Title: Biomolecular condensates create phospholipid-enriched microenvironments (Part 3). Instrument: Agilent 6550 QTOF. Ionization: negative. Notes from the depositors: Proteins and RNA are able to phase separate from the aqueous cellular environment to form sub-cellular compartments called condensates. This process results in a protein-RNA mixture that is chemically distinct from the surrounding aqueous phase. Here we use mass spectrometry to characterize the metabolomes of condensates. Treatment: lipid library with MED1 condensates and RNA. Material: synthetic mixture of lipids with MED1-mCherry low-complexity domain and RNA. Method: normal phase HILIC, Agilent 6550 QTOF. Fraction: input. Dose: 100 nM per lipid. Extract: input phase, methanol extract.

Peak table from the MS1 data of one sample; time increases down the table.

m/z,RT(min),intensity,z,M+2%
755.021,25.86,3.8e3,-,-
164.041,25.87,1.5e4,-,-
681.067,25.87,6.6e3,-,-
484.202,25.87,4.5e3,-,-
245.082,25.87,4.2e3,-,-
416.023,25.87,4.2e3,-,-
981.018,25.87,4.0e3,-,-
486.957,25.87,3.8e3,-,-
215.128,25.87,3.6e3,-,-
308.158,25.87,3.3e3,-,-
297.170,25.89,1.0e4,-,-
733.039,25.89,6.4e3,-,-
214.050,25.89,4.0e3,-,-
201.113,25.89,3.6e3,-,-
436.980,25.90,1.0e4,-,-
203.035,25.90,8.7e3,-,-
211.098,25.90,8.4e3,-,-
213.113,25.90,8.3e3,-,-
351.180,25.90,7.7e3,-,-
327.180,25.90,6.9e3,-,-
118.035,25.90,6.7e3,-,-
183.066,25.90,5.5e3,-,-
438.981,25.90,4.8e3,-,-
289.180,25.90,4.6e3,-,-
169.087,25.90,4.4e3,-,-
211.059,25.90,4.2e3,-,-
187.998,25.90,3.6e3,-,-
242.221,25.90,3.6e3,-,-
252.133,25.92,1.8e4,-,-
237.147,25.92,1.8e4,-,-
418.031,25.92,1.8e4,-,-
325.166,25.92,1.7e4,-,-
404.951,25.92,1.7e4,-,-
369.192,25.92,1.7e4,1,-
181.087,25.92,1.7e4,-,-
194.090,25.92,1.7e4,-,-
265.180,25.92,1.5e4,-,-
339.181,25.92,1.5e4,-,-
179.071,25.92,1.5e4,-,-
229.012,25.92,1.4e4,-,-
655.420,25.92,1.4e4,1,-
228.134,25.92,1.3e4,-,-
167.071,25.92,1.3e4,-,-
367.177,25.92,1.3e4,-,-
395.243,25.92,1.2e4,-,-
235.096,25.92,1.2e4,-,-
142.976,25.92,1.1e4,-,-
151.076,25.92,1.1e4,-,-
279.159,25.92,1.0e4,-,-
263.164,25.92,1.0e4,-,-
368.215,25.92,9.6e3,-,-
168.030,25.92,9.4e3,-,-
249.113,25.92,9.0e3,-,-
283.118,25.92,9.0e3,-,-
209.082,25.92,8.9e3,-,-
478.988,25.92,8.8e3,-,-
255.123,25.92,8.8e3,-,-
299.150,25.92,8.6e3,-,-
347.130,25.92,8.4e3,-,-
254.147,25.92,7.9e3,-,-
225.079,25.92,7.9e3,-,-
266.149,25.92,7.8e3,-,-
238.996,25.92,7.8e3,-,-
198.040,25.92,7.6e3,-,-
267.086,25.92,7.5e3,-,-
166.062,25.92,7.2e3,-,-
341.196,25.92,6.8e3,-,-
282.106,25.92,6.3e3,-,-
226.146,25.92,6.3e3,-,-
749.013,25.92,6.3e3,-,-
353.194,25.92,6.2e3,-,-
313.165,25.92,6.1e3,-,-
165.092,25.92,5.9e3,-,-
266.111,25.92,5.6e3,-,-
421.163,25.92,5.6e3,-,-
136.016,25.92,5.6e3,-,-
257.103,25.92,5.4e3,-,-
383.012,25.92,5.1e3,-,-
341.161,25.92,4.6e3,-,-
463.014,25.92,4.4e3,-,-
183.103,25.92,4.2e3,-,-
221.118,25.92,4.0e3,-,-
125.061,25.92,3.9e3,-,-
381.011,25.94,2.4e4,-,-
208.142,25.94,1.5e4,-,-
277.144,25.94,1.3e4,-,-
155.071,25.94,1.2e4,-,-
711.056,25.94,1.0e4,-,-
235.133,25.94,1.0e4,-,-
283.058,25.94,9.8e3,-,-
345.053,25.94,9.3e3,-,-
368.997,25.94,8.2e3,-,-
388.980,25.94,7.6e3,-,-
236.104,25.94,7.3e3,-,-
138.020,25.94,7.1e3,-,-
101.024,25.94,6.7e3,-,-
267.122,25.94,6.3e3,-,-
735.001,25.94,5.7e3,-,-
397.186,25.94,5.4e3,-,-
267.158,25.94,4.4e3,-,-
719.024,25.94,4.3e3,-,-
280.199,25.94,4.2e3,-,-
221.154,25.94,4.0e3,-,-
284.158,25.94,3.9e3,-,-
399.200,25.95,2.1e4,-,-
429.211,25.95,1.7e4,-,-
673.100,25.95,1.7e4,-,-
416.198,25.95,1.4e4,-,-
227.093,25.95,1.2e4,-,-
347.168,25.95,1.1e4,-,-
428.213,25.95,9.4e3,-,-
345.151,25.95,8.8e3,-,-
413.207,25.95,8.6e3,-,-
398.202,25.95,8.5e3,-,-
649.159,25.95,7.9e3,-,-
304.116,25.95,6.8e3,-,-
243.152,25.95,6.5e3,-,-
213.076,25.95,5.2e3,-,-
351.021,25.97,2.0e4,-,-
659.085,25.97,1.5e4,-,-
365.034,25.97,9.4e3,-,-
201.026,25.97,8.3e3,-,-
695.082,25.97,8.1e3,-,-
169.050,25.97,5.4e3,-,-
635.145,25.99,2.6e4,1,-
303.054,25.99,1.5e4,-,-
143.034,25.99,7.1e3,-,-
679.107,25.99,6.3e3,-,-
951.176,25.99,6.1e3,-,-
987.173,25.99,5.9e3,-,-
657.126,26.00,1.9e4,-,-
129.092,26.00,1.4e4,-,-
332.041,26.00,1.2e4,-,-
622.132,26.00,1.1e4,-,-
973.157,26.00,8.6e3,-,-
192.991,26.02,8.5e3,-,-
251.013,26.02,6.8e3,-,-
644.114,26.02,6.2e3,-,-
320.060,26.02,5.9e3,-,-
192.032,26.04,2.8e4,-,-
173.027,26.04,1.7e4,-,-
161.936,26.04,7.7e3,-,-
949.217,26.04,6.3e3,-,-
408.991,26.04,6.2e3,-,-
971.198,26.05,9.2e3,-,-
339.017,26.05,8.5e3,-,-
203.946,26.05,7.8e3,-,-
222.020,26.05,7.7e3,-,-
204.034,26.05,7.0e3,-,-
131.944,26.05,6.1e3,-,-
145.045,26.07,1.7e4,-,-
187.096,26.07,9.4e3,-,-
280.043,26.07,8.4e3,-,-
281.041,26.07,8.3e3,-,-
351.122,26.07,6.0e3,-,-
210.989,26.07,5.6e3,-,-
643.111,26.09,2.6e4,-,-
341.009,26.09,1.3e4,-,-
288.034,26.09,1.1e4,-,-
350.052,26.10,1.5e4,-,-
154.063,26.10,1.0e4,-,-
176.999,26.10,1.0e4,-,-
172.029,26.10,8.7e3,-,-
462.119,26.10,5.8e3,-,-
957.183,26.12,1.5e4,-,-
297.006,26.12,1.4e4,-,-
208.032,26.14,9.1e3,-,-
249.034,26.14,8.2e3,-,-
349.057,26.17,1.6e4,-,-
340.009,26.17,1.5e4,-,-
325.196,26.17,9.6e3,-,-
153.012,26.17,9.4e3,-,-
230.987,26.17,8.6e3,-,-
376.986,26.17,7.5e3,-,-
309.034,26.19,1.1e4,-,-
179.014,26.19,9.3e3,-,-
222.017,26.19,7.5e3,-,-
936.204,26.20,7.7e3,-,-
285.170,26.20,6.9e3,-,-
348.055,26.20,6.9e3,-,-
406.095,26.20,6.8e3,-,-
102.006,26.22,1.0e4,-,-
103.039,26.22,7.9e3,-,-
139.998,26.22,6.7e3,-,-
235.161,26.23,1.2e4,-,-
100.012,26.23,9.0e3,-,-
34.968,26.23,8.4e3,-,-
212.137,26.23,7.6e3,-,-
343.004,26.25,7.9e3,-,-
213.037,26.27,7.1e3,-,-
205.026,26.30,9.9e3,-,-
231.139,26.30,9.6e3,-,-
463.116,26.30,9.5e3,-,-
113.989,26.30,9.4e3,-,-
165.020,26.30,9.0e3,-,-
173.081,26.30,7.8e3,-,-
223.013,26.32,9.6e3,-,-
201.023,26.32,7.3e3,-,-
935.201,26.35,1.8e4,-,-
143.035,26.35,8.0e3,-,-
